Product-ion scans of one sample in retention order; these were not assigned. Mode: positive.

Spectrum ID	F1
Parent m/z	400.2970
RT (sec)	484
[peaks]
[95.0604:115]; [164.1438:51]; [188.1180:70]; [246.1949:42]; [306.2415:56]; [318.2426:74];
[400.2963:999]

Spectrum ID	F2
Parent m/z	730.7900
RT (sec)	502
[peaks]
[209.9555:145]; [211.9538:148]; [225.9491:116]; [240.9736:214]; [242.9711:181]; [250.9583:138];
[252.9560:127]; [282.9846:170]; [284.9825:144]; [292.8809:395]; [294.8791:999]; [296.8781:375];
[319.8917:250]; [321.8903:581]; [323.8885:228]; [331.8747:204]; [336.8895:178]; [360.9017:197];
[391.8959:151]; [710.7796:99]; [712.7778:175]; [714.7764:120]

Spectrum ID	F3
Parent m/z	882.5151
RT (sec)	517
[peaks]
[104.1072:225]; [105.1104:12]; [184.0733:336]; [185.0769:20]; [258.1102:11]; [324.2892:11];
[450.2984:38]; [468.3083:999]; [469.3119:236]; [470.3139:37]

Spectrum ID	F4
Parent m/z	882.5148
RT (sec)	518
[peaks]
[104.1071:221]; [105.1106:12]; [184.0733:323]; [185.0765:21]; [258.1104:12]; [324.2908:10];
[450.2987:36]; [451.3018:11]; [468.3085:999]; [469.3118:238]; [470.3146:38]

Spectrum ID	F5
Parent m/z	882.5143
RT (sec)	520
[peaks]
[104.1072:273]; [105.1107:15]; [119.0853:14]; [184.0733:348]; [185.0770:17]; [285.2437:11];
[324.2895:16]; [450.2974:33]; [465.3086:11]; [468.3082:999]; [469.3114:240]; [470.3152:35]

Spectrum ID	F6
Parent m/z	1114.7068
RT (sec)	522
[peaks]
[278.8836:93]; [278.9714:86]; [292.8804:486]; [294.8785:979]; [296.8766:410]; [319.8739:141];
[392.9258:103]; [405.9109:120]; [416.9080:127]; [418.9062:279]; [420.9044:119]; [436.9334:445];
[438.9319:999]; [439.9360:129]; [440.9300:404]; [443.9189:100]; [445.9161:214]; [447.9149:96];
[775.8092:123]; [800.8214:108]; [802.8198:183]; [804.8187:108]

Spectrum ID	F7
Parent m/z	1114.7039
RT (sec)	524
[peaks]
[276.9732:91]; [278.8834:101]; [292.8806:494]; [294.8784:999]; [296.8764:432]; [319.8741:150];
[392.9257:114]; [405.9107:141]; [416.9079:127]; [418.9054:266]; [420.9049:114]; [436.9336:456];
[438.9317:989]; [439.9359:126]; [440.9303:413]; [443.9190:109]; [445.9165:216]; [447.9153:97];
[775.8090:116]; [800.8215:109]; [802.8198:180]; [804.8186:104]

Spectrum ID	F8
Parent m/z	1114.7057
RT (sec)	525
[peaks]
[276.9729:82]; [278.8839:88]; [292.8807:492]; [294.8784:999]; [296.8768:425]; [319.8745:158];
[392.9257:99]; [405.9106:123]; [416.9077:126]; [418.9062:284]; [420.9051:106]; [436.9339:468];
[438.9318:986]; [439.9359:127]; [440.9304:412]; [443.9188:98]; [445.9173:215]; [447.9148:91];
[775.8097:130]; [800.8221:105]; [802.8207:178]; [804.8182:103]

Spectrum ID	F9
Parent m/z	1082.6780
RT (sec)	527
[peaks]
[100.0394:82]; [262.8701:134]; [264.8681:325]; [266.8656:143]; [278.8833:79]; [292.8808:453];
[294.8790:999]; [295.8821:78]; [296.8769:423]; [317.8613:88]; [319.8746:121]; [405.9103:119];
[416.9090:110]; [418.9065:197]; [420.9091:78]; [436.9348:440]; [438.9326:877]; [439.9360:131];
[440.9306:379]; [723.7767:98]; [725.7731:200]; [727.7719:104]

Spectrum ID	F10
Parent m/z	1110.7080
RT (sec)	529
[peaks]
[276.9739:105]; [278.8836:96]; [292.8810:798]; [294.8790:984]; [296.8770:222]; [317.8765:115];
[319.8754:161]; [392.9265:94]; [403.9137:105]; [405.9114:134]; [416.9084:187]; [418.9066:254];
[436.9341:747]; [438.9324:999]; [440.9305:212]; [443.9199:143]; [445.9172:223]; [773.8120:110];
[775.8101:103]; [782.8118:91]; [800.8229:162]; [802.8206:163]

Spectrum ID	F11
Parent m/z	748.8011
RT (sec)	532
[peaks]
[240.9731:119]; [242.9711:125]; [268.9639:110]; [276.8497:130]; [278.8469:327]; [280.8451:139];
[289.8754:109]; [292.8804:406]; [294.8784:999]; [296.8764:377]; [319.8750:149]; [332.8577:171];
[365.9158:153]; [377.8794:325]; [379.8775:135]; [393.8925:109]; [395.8893:234]; [409.9055:139];
[436.9348:159]; [438.9315:376]; [440.9293:141]; [748.7984:134]

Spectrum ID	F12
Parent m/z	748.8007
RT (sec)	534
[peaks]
[240.9729:137]; [242.9717:118]; [266.9647:139]; [268.9632:120]; [276.8493:162]; [278.8465:318];
[289.8761:130]; [292.8806:482]; [294.8781:999]; [296.8763:425]; [319.8736:231]; [332.8577:215];
[365.9149:204]; [375.8814:130]; [377.8786:292]; [379.8778:128]; [395.8895:257]; [397.8874:117];
[436.9333:198]; [438.9319:440]; [440.9305:147]; [748.7976:154]

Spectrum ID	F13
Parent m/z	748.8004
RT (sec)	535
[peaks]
[240.9721:131]; [266.9651:123]; [267.9709:108]; [268.9641:107]; [276.8494:124]; [278.8470:276];
[280.8453:119]; [289.8756:129]; [292.8802:484]; [294.8784:999]; [296.8761:412]; [319.8734:203];
[332.8586:212]; [365.9162:207]; [375.8811:129]; [377.8799:278]; [395.8901:235]; [409.9051:110];
[436.9352:157]; [438.9319:375]; [440.9299:162]; [748.7970:156]

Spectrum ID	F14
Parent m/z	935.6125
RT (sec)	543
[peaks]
[104.1067:225]; [184.0728:281]; [185.0765:17]; [464.3126:27]; [482.3233:999]; [483.3264:231];
[484.3305:39]; [935.6086:16]

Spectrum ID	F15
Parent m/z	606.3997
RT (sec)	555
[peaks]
[124.0875:152]; [167.0927:999]; [168.0952:82]; [224.1508:89]; [440.3136:490]; [441.3170:123];
[606.3991:619]

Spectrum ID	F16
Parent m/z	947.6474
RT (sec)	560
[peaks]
[104.1069:131]; [168.0781:11]; [170.0581:13]; [184.0728:999]; [185.0765:58]; [258.1109:13];
[325.2743:20]; [490.3279:22]; [492.3448:16]; [494.3239:13]; [496.3393:295]; [497.3424:55];
[506.3244:13]; [508.3390:771]; [509.3425:187]; [510.3445:31]; [947.6450:12]

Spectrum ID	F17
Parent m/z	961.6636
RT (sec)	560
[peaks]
[104.1070:138]; [105.1106:10]; [184.0729:895]; [185.0762:48]; [490.3306:27]; [496.3383:13];
[506.3230:20]; [508.3391:999]; [509.3427:269]; [510.3447:43]; [520.3389:11]; [961.6608:15]

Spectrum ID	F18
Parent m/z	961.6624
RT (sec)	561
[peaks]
[104.1070:180]; [105.1097:10]; [184.0731:725]; [185.0765:36]; [258.1091:11]; [490.3292:30];
[496.3386:15]; [506.3236:24]; [508.3390:999]; [509.3428:261]; [510.3455:39]; [961.6592:15]

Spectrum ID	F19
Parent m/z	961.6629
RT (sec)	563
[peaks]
[104.1070:172]; [184.0731:657]; [185.0765:33]; [480.3094:27]; [490.3276:30]; [496.3412:24];
[506.3241:33]; [508.3394:999]; [509.3434:229]; [510.3459:54]

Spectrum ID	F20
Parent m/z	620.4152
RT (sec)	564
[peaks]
[124.0871:123]; [141.1131:48]; [167.0927:999]; [168.0956:77]; [184.0730:27]; [224.1504:70];
[454.3294:283]; [455.3333:66]; [540.0076:31]; [620.4144:494]

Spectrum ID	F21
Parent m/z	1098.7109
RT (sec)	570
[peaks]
[84.0444:91]; [240.9725:86]; [242.9712:99]; [278.8835:116]; [292.8806:346]; [294.8785:809];
[296.8764:360]; [317.8756:84]; [319.8742:150]; [321.8840:87]; [374.9339:91]; [376.9312:206];
[378.9291:74]; [389.9155:135]; [420.9375:459]; [422.9367:999]; [423.9406:143]; [424.9352:387];
[429.9219:79]; [741.8023:108]; [759.8131:110]; [786.8252:94]

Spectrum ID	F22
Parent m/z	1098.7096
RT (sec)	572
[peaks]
[84.0444:100]; [240.9725:96]; [242.9709:84]; [278.8834:109]; [292.8806:317]; [294.8783:647];
[296.8768:275]; [319.8747:156]; [321.8844:78]; [374.9341:85]; [376.9318:195]; [378.9295:82];
[389.9156:129]; [402.9113:74]; [420.9381:454]; [422.9369:999]; [423.9406:125]; [424.9352:422];
[429.9212:81]; [741.8038:117]; [759.8133:81]; [786.8250:74]

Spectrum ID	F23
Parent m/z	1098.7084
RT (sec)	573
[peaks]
[84.0446:96]; [240.9726:79]; [242.9710:74]; [278.8833:108]; [292.8808:304]; [294.8786:673];
[296.8767:268]; [317.8755:80]; [319.8743:176]; [374.9335:96]; [376.9314:214]; [378.9294:81];
[389.9157:120]; [420.9381:497]; [421.9417:73]; [422.9368:999]; [423.9400:134]; [424.9350:419];
[429.9228:75]; [741.8041:128]; [759.8143:93]; [786.8253:77]

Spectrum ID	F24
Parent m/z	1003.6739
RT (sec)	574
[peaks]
[104.1069:677]; [105.1099:34]; [184.0732:999]; [185.0760:46]; [258.1100:37]; [478.3287:57];
[490.3291:69]; [496.3394:638]; [497.3431:138]; [498.3460:27]; [508.3397:947]; [509.3429:273];
[510.3477:52]; [1003.6715:424]

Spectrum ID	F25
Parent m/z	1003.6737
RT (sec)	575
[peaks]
[104.1070:752]; [105.1098:36]; [184.0733:999]; [185.0769:44]; [478.3291:62]; [490.3302:69];
[496.3400:707]; [497.3434:163]; [508.3397:852]; [509.3438:218]; [510.3479:56]; [518.3215:43];
[1003.6732:436]

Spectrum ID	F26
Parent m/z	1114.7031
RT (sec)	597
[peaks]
[100.0394:116]; [276.9731:153]; [278.8834:149]; [278.9712:125]; [292.8808:386]; [294.8784:891];
[296.8766:382]; [319.8741:209]; [345.8898:119]; [392.9257:190]; [416.9073:159]; [418.9057:390];
[420.9048:164]; [436.9335:419]; [438.9318:999]; [439.9362:130]; [440.9311:383]; [709.8781:119];
[757.7979:121]; [773.8083:116]; [775.8108:167]; [802.8195:145]

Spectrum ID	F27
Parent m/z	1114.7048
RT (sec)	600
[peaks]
[100.0391:134]; [276.9736:162]; [278.8831:129]; [278.9708:186]; [292.8805:447]; [294.8785:862];
[296.8763:389]; [317.8758:130]; [319.8737:213]; [345.8890:127]; [392.9258:190]; [405.9109:121];
[416.9083:188]; [418.9059:397]; [420.9045:171]; [436.9336:457]; [438.9317:999]; [439.9361:145];
[440.9303:431]; [757.8000:147]; [775.8084:190]; [802.8207:162]

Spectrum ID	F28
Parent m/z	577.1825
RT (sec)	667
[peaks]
[81.0698:16]; [85.1010:16]; [95.0856:37]; [104.1070:23]; [109.1012:22]; [184.0729:59];
[237.9976:16]; [276.8848:32]; [278.8838:65]; [280.8820:23]; [282.2787:110]; [283.2820:21];
[295.9095:22]; [350.9703:146]; [351.9732:16]; [352.9680:292]; [353.9725:33]; [354.9653:132];
[574.3867:38]; [575.1837:497]; [575.3907:21]; [577.1815:999]

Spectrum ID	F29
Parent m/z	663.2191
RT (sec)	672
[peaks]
[84.0806:18]; [100.1117:19]; [102.0547:53]; [117.0783:36]; [130.0858:72]; [144.1012:46];
[252.0015:11]; [253.9966:10]; [281.9889:26]; [283.9863:22]; [309.9240:10]; [332.9120:13];
[334.9102:21]; [336.9070:11]; [351.9363:13]; [361.9205:10]; [437.0068:46]; [439.0043:98];
[440.0090:17]; [441.0029:43]; [661.2206:480]; [663.2189:999]

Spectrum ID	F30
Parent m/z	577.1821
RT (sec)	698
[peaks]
[278.8842:71]; [282.2791:257]; [283.2833:47]; [350.9698:152]; [352.9673:265]; [354.9670:118];
[575.1846:492]; [577.1823:999]

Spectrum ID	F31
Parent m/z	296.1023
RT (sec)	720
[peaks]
[197.9666:133]; [199.9651:143]; [278.8839:107]; [280.8821:52]; [296.1025:999]

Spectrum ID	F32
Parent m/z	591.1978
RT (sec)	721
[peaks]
[81.0698:14]; [85.1009:14]; [95.0853:41]; [109.1011:22]; [213.9858:12]; [276.8859:31];
[278.8832:58]; [280.8813:25]; [293.9113:11]; [295.9102:28]; [296.2947:113]; [297.2978:22];
[318.9164:14]; [335.9413:16]; [350.9703:161]; [351.9735:19]; [352.9681:329]; [353.9715:48];
[354.9664:147]; [355.9690:14]; [589.1996:486]; [591.1978:999]

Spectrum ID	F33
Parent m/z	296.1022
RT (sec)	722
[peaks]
[197.9673:154]; [199.9649:128]; [276.8856:58]; [277.8773:40]; [278.8829:76]; [280.8799:48];
[296.1022:999]

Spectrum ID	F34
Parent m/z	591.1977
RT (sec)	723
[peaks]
[71.0857:12]; [81.0695:24]; [85.1008:13]; [95.0852:41]; [109.1015:19]; [123.1162:13];
[276.8856:31]; [278.8839:54]; [280.8812:28]; [295.9106:24]; [296.2942:123]; [297.2981:22];
[318.9150:16]; [335.9410:13]; [350.9698:163]; [351.9716:18]; [352.9680:335]; [353.9704:40];
[354.9655:143]; [355.9698:17]; [589.1992:512]; [591.1971:999]

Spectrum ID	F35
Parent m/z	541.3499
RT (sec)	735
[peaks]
[71.0854:33]; [81.0696:36]; [83.0855:23]; [85.1012:38]; [86.0966:26]; [95.0855:49];
[97.1010:25]; [98.9840:31]; [104.1068:27]; [109.1010:41]; [111.1163:25]; [123.1169:39];
[124.9996:33]; [137.1324:19]; [173.0203:18]; [184.0730:379]; [185.0761:27]; [369.3361:999];
[370.3398:251]; [371.3423:37]; [538.3865:73]; [539.3903:36]

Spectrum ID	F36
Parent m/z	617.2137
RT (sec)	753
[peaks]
[104.1066:42]; [184.0727:83]; [278.8831:49]; [322.3094:133]; [350.9691:166]; [352.9682:372];
[353.9716:43]; [354.9662:178]; [355.3220:126]; [614.4202:53]; [615.2160:462]; [617.2136:999]

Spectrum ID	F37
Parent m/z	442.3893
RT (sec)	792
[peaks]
[85.0286:509]; [442.3896:999]

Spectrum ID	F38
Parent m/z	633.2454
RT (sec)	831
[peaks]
[95.0852:53]; [278.8840:63]; [321.2431:58]; [338.3417:134]; [350.9704:227]; [351.9724:50];
[352.9680:475]; [353.9715:70]; [354.9663:186]; [631.2461:464]; [633.2454:999]

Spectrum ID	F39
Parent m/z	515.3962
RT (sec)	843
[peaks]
[112.0277:145]; [131.0010:50]; [223.0501:99]; [231.1423:274]; [295.1945:83]; [313.2049:82];
[350.2578:999]; [350.7586:381]; [351.2599:102]; [387.2420:105]; [515.3970:268]

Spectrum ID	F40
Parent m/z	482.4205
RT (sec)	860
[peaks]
[85.0284:586]; [95.0854:51]; [144.1012:47]; [243.2320:63]; [482.4204:999]

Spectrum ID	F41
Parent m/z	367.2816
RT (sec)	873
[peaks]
[325.1679:113]; [327.1630:52]; [367.2818:999]

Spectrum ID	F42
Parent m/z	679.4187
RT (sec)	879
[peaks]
[184.0729:28]; [355.3220:37]; [679.4179:999]

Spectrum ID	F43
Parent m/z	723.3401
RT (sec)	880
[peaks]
[184.0728:198]; [189.0308:21]; [204.0411:23]; [245.0924:34]; [323.1378:41]; [393.1795:22];
[401.2087:37]; [423.1906:58]; [720.5547:32]; [721.5601:21]; [723.3397:999]

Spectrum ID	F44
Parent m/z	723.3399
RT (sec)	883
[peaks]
[184.0731:498]; [185.0755:42]; [204.0424:45]; [323.1378:49]; [401.2097:40]; [423.1905:48];
[720.5535:92]; [721.5568:57]; [723.3408:999]

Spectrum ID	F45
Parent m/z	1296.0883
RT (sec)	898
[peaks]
[637.3047:196]; [638.3081:89]; [639.3116:19]; [654.3309:21]; [655.3345:13]; [659.2864:999];
[659.7885:33]; [660.2899:360]; [661.2928:74]; [662.2958:12]; [677.2970:20]; [974.9580:20];
[975.4597:24]; [975.9624:12]; [977.4374:55]; [977.9387:60]; [978.4409:33]; [978.9443:14];
[1296.0929:22]

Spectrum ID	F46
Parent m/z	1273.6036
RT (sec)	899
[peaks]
[581.2433:120]; [582.2465:38]; [637.3060:999]; [638.3093:354]; [639.3120:74]; [640.3146:10];
[1273.6064:112]

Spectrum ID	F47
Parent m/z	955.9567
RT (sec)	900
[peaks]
[525.1806:19]; [581.2433:274]; [582.2475:87]; [583.2491:18]; [637.3060:999]; [638.3095:369];
[639.3121:75]; [640.3168:13]

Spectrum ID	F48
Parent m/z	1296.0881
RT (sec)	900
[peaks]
[637.3062:214]; [638.3096:106]; [639.3136:24]; [654.3323:25]; [655.3356:15]; [659.2879:999];
[659.7895:31]; [660.2916:357]; [661.2930:69]; [662.2975:12]; [675.2615:14]; [677.2989:21];
[974.9622:15]; [975.4604:18]; [975.9678:12]; [977.4385:42]; [977.9415:49]; [978.4418:27];
[978.9436:10]; [1296.0957:14]

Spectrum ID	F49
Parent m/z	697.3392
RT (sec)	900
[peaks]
[147.1163:50]; [239.0476:30]; [295.1096:26]; [337.0238:153]; [338.0273:19]; [393.0864:273];
[394.0909:40]; [469.1184:42]; [525.1811:249]; [526.1841:62]; [581.2435:537]; [582.2471:156];
[583.2515:32]; [637.3054:999]; [638.3092:334]; [639.3133:63]; [659.2880:467]; [660.2927:58];
[697.3389:28]

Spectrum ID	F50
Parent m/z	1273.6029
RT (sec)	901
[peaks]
[581.2433:137]; [582.2471:42]; [637.3059:999]; [638.3094:389]; [639.3120:84]; [640.3164:10];
[1273.6058:93]

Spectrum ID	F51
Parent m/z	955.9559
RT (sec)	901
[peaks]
[525.1810:20]; [581.2432:281]; [582.2468:82]; [583.2493:17]; [637.3057:999]; [638.3092:381];
[639.3127:79]; [640.3138:13]

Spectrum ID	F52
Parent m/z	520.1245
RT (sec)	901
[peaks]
[81.0696:32]; [85.1011:37]; [95.0856:43]; [109.1015:26]; [197.9674:269]; [199.9655:246];
[242.2482:36]; [276.8858:386]; [277.8891:42]; [278.8837:791]; [279.8868:72]; [280.8817:338];
[293.9126:86]; [295.9104:166]; [297.9084:72]; [518.1269:453]; [520.1246:999]

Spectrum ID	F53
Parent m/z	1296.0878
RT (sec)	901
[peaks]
[581.2433:11]; [637.3058:224]; [638.3095:120]; [639.3112:24]; [654.3325:23]; [655.3361:14];
[659.2876:999]; [659.7905:27]; [660.2911:373]; [661.2945:69]; [662.2947:14]; [675.2613:11];
[677.2988:18]; [974.9601:16]; [975.4614:20]; [975.9656:12]; [977.4386:42]; [977.9403:48];
[978.4410:24]; [978.9445:11]; [1296.0936:13]

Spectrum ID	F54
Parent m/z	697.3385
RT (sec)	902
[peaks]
[115.0867:29]; [147.1173:53]; [239.0465:30]; [337.0244:131]; [338.0271:20]; [393.0872:245];
[394.0904:41]; [469.1181:47]; [525.1810:250]; [526.1839:76]; [581.2435:541]; [582.2478:160];
[583.2524:29]; [637.3062:999]; [638.3091:329]; [639.3125:68]; [659.2883:521]; [660.2915:69];
[697.3383:31]

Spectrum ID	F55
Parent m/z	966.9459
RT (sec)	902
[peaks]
[581.2424:299]; [582.2455:102]; [637.3058:999]; [638.3093:374]; [639.3121:84]; [654.3323:91];
[655.3353:30]; [659.2875:604]; [660.2905:213]; [661.2902:43]; [966.9496:101]

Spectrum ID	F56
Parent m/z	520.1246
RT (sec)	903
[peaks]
[81.0697:45]; [85.1012:37]; [95.0854:58]; [109.1013:33]; [197.9673:320]; [198.9706:39];
[199.9656:284]; [242.2491:35]; [276.8861:456]; [277.8882:47]; [278.8836:999]; [279.8870:79];
[280.8818:414]; [281.8855:25]; [293.9129:84]; [295.9099:180]; [297.9083:71]; [518.1262:470];
[520.1248:888]

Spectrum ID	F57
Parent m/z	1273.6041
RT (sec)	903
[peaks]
[581.2430:121]; [582.2466:37]; [637.3055:999]; [638.3091:357]; [639.3118:70]; [640.3139:11];
[1273.6057:104]

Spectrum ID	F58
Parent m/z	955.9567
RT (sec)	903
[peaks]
[525.1804:19]; [581.2432:268]; [582.2463:90]; [583.2485:17]; [637.3058:999]; [638.3089:347];
[639.3124:79]; [640.3150:12]

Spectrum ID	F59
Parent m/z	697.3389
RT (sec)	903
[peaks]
[147.1163:53]; [337.0242:155]; [393.0862:259]; [394.0896:41]; [469.1166:45]; [525.1812:245];
[526.1816:61]; [581.2430:549]; [582.2465:175]; [583.2474:31]; [637.3052:999]; [638.3087:339];
[639.3127:67]; [659.2872:617]; [660.2899:87]; [697.3372:31]

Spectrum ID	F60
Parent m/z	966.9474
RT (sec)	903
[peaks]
[581.2432:290]; [582.2477:77]; [637.3060:999]; [638.3096:324]; [639.3119:64]; [654.3329:88];
[659.2881:508]; [660.2905:204]; [661.2916:47]; [966.9478:86]

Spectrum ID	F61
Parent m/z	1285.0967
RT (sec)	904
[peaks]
[581.2447:73]; [637.3055:999]; [638.3099:348]; [639.3124:63]; [654.3348:47]; [659.2880:484];
[660.2916:145]; [661.2899:46]; [1273.5990:50]

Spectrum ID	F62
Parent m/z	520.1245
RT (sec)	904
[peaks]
[81.0696:40]; [85.1013:37]; [95.0854:59]; [109.1020:29]; [197.9672:343]; [198.9710:31];
[199.9652:295]; [242.2483:34]; [276.8856:462]; [277.8894:54]; [278.8838:974]; [279.8868:91];
[280.8816:419]; [281.8835:37]; [293.9116:103]; [295.9095:185]; [297.9075:77]; [518.1262:499];
[520.1241:999]

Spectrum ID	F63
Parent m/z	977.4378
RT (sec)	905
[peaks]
[637.3060:268]; [638.3100:88]; [654.3307:74]; [659.2866:999]; [660.2908:402]; [661.2952:86];
[977.4402:128]

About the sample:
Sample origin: Suberea (sponge)
Setting: Solomon Islands
Material: frozen sponge tissue
Extract: dichloromethane-methanol (1:1)
Method: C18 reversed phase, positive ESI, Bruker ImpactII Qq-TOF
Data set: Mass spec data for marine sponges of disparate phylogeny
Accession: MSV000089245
